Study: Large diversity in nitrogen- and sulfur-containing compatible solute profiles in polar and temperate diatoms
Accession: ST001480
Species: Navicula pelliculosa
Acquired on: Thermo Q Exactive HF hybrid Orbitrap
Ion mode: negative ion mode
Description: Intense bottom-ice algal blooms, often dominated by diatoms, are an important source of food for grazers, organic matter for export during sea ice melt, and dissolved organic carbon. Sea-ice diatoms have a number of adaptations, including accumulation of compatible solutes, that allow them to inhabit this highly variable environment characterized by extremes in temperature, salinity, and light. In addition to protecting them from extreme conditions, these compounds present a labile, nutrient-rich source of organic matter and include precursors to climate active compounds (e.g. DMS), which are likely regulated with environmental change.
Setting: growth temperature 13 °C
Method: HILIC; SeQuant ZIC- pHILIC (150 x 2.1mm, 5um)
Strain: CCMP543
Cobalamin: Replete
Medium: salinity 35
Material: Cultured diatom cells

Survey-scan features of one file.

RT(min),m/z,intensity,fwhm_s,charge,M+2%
9.03,141.000,3.4e4,19,-,-
9.04,127.075,1.2e5,30,-,-
9.04,96.976,6.3e4,6,-,-
9.04,312.909,4.1e4,7,-,-
9.04,108.919,4.1e4,17,-,-
9.04,259.937,2.9e4,5,-,-
9.09,96.921,1.5e5,25,-,-
9.09,123.948,5.7e4,18,-,-
9.09,250.976,2.3e4,11,-,-
9.10,116.071,1.0e5,19,-,-
9.10,838.006,3.1e4,11,-,-
9.10,172.070,2.8e4,12,-,-
9.12,99.969,3.2e4,11,-,-
9.13,142.972,1.8e5,27,-,-
9.13,270.112,3.2e4,8,-,-
9.13,328.485,3.2e4,16,-,-
9.15,193.979,1.2e5,25,-,-
9.15,93.044,4.8e4,12,-,-
9.17,266.905,3.9e4,11,-,-
9.17,286.880,2.4e4,6,-,-
9.17,238.128,2.1e4,9,-,-
9.18,195.976,1.6e5,25,-,-
9.18,197.973,8.6e4,21,-,-
9.18,836.010,6.3e4,6,-,-
9.18,462.990,3.8e4,7,-,-
9.20,87.971,1.8e5,28,-,-
9.20,144.969,6.9e4,22,-,-
9.20,114.919,5.4e4,36,-,-
9.20,164.046,4.9e4,24,-,-
9.21,125.945,5.3e4,29,-,-
9.21,216.099,3.3e4,11,-,-
9.23,129.892,3.3e5,86,-,-
9.23,89.969,1.3e5,28,-,-
9.23,106.922,4.4e4,24,-,-
9.24,74.939,2.4e5,31,-,-
9.24,140.975,2.0e5,28,-,-
9.24,301.983,3.8e4,11,-,-
9.26,79.956,2.0e5,5,-,-
9.26,105.018,8.6e4,22,-,-
9.27,184.007,3.8e5,85,-,-
